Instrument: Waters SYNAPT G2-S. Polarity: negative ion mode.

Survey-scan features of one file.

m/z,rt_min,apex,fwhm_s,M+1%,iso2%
324.255,10.73,1.1e3,5,-,-
445.132,10.73,8.1e2,15,-,-
341.204,10.73,7.4e2,7,-,-
590.345,10.73,6.6e2,9,-,-
507.279,10.73,4.9e2,10,-,-
788.489,10.73,4.6e2,22,-,-
419.254,10.73,4.4e2,16,-,-
764.401,10.73,4.0e2,6,-,-
917.529,10.75,3.0e3,4,58,-
383.222,10.75,1.4e3,3,-,-
443.239,10.75,8.6e2,4,-,-
607.382,10.75,7.2e2,4,-,-
618.338,10.75,6.6e2,10,-,-
692.412,10.75,5.8e2,7,-,-
505.273,10.75,5.1e2,8,-,-
417.218,10.77,2.0e3,22,30,-
742.429,10.77,6.6e2,6,-,-
508.354,10.77,6.5e2,9,-,-
608.354,10.77,6.0e2,7,-,-
195.906,10.77,4.1e2,22,-,-
576.329,10.78,2.8e3,5,30,-
395.246,10.78,1.7e3,27,-,-
676.416,10.78,1.2e3,5,-,-
634.408,10.78,8.4e2,5,-,-
630.377,10.78,6.1e2,5,-,-
666.392,10.78,4.7e2,12,-,-
594.340,10.78,4.1e2,15,-,-
620.318,10.80,4.6e3,7,-,-
574.310,10.80,3.4e3,6,30,-
782.276,10.80,3.0e3,6,-,-
552.329,10.80,2.4e3,6,-,-
740.289,10.80,1.4e3,5,-,-
710.349,10.80,1.1e3,5,-,-
556.301,10.80,8.9e2,5,-,-
622.370,10.80,8.8e2,5,-,-
700.316,10.80,7.6e2,6,-,-
948.575,10.80,7.4e2,6,-,-
719.241,10.80,6.6e2,7,-,-
732.478,10.80,6.6e2,16,-,-
586.314,10.80,5.7e2,6,-,-
647.450,10.80,5.2e2,8,-,-
722.459,10.83,2.0e3,13,35,-
1138.629,10.83,2.0e3,5,68,-
648.386,10.83,1.5e3,5,-,-
706.464,10.83,5.6e2,12,-,-
1116.645,10.83,5.4e2,5,-,-
474.109,10.83,4.9e2,6,-,-
199.851,10.83,4.4e2,24,-,-
442.223,10.83,4.3e2,33,-,-
699.243,10.85,3.5e3,31,46,-
580.359,10.85,2.0e3,5,33,-
664.382,10.85,1.7e3,6,-,-
255.233,10.85,1.3e3,6,-,-
474.149,10.85,1.2e3,10,-,-
604.361,10.85,1.0e3,13,-,-
696.407,10.85,8.5e2,5,-,-
588.323,10.85,6.2e2,8,-,-
477.293,10.85,5.7e2,21,-,-
664.345,10.85,5.3e2,15,-,-
636.384,10.85,4.7e2,5,-,-
475.171,10.85,4.2e2,15,-,-
474.207,10.85,4.1e2,11,-,-
295.227,10.86,4.0e3,4,-,-
297.243,10.86,3.9e3,4,-,-
307.222,10.86,2.4e3,19,-,-
718.427,10.86,1.0e3,4,-,-
361.202,10.86,9.9e2,4,-,-
450.298,10.86,8.3e2,8,-,-
474.339,10.86,6.4e2,8,-,-
682.402,10.86,6.1e2,10,-,-
396.250,10.86,4.6e2,16,-,-
474.401,10.86,4.2e2,13,-,-
976.571,10.88,3.1e3,6,47,-
620.225,10.88,3.0e3,4,28,-
578.238,10.88,2.6e3,5,-,-
954.591,10.88,1.3e3,6,-,-
808.511,10.88,1.1e3,5,-,-
616.282,10.88,1.1e3,5,-,-
538.265,10.88,9.2e2,6,-,-
694.427,10.88,8.0e2,18,-,-
571.211,10.88,7.8e2,9,40,-
520.339,10.88,7.5e2,11,-,-
723.463,10.88,6.7e2,15,-,-
473.237,10.88,5.8e2,23,-,-
391.271,10.88,4.0e2,31,-,-
473.313,10.90,2.1e3,21,-,-
489.258,10.90,2.0e3,8,43,-
976.578,10.90,2.0e3,5,74,-
167.072,10.90,1.4e3,3,-,-
269.212,10.90,1.3e3,5,-,-
474.217,10.90,6.2e2,24,-,-
322.214,10.90,6.0e2,22,-,-
473.948,10.90,4.7e2,7,-,-
205.160,10.90,4.6e2,15,-,-
367.226,10.90,4.5e2,9,-,-
397.331,10.90,4.2e2,11,-,-
666.362,10.90,4.1e2,9,-,-
458.255,10.91,3.0e3,22,-,-
662.436,10.91,1.7e3,10,34,-
485.326,10.91,1.6e3,5,41,-
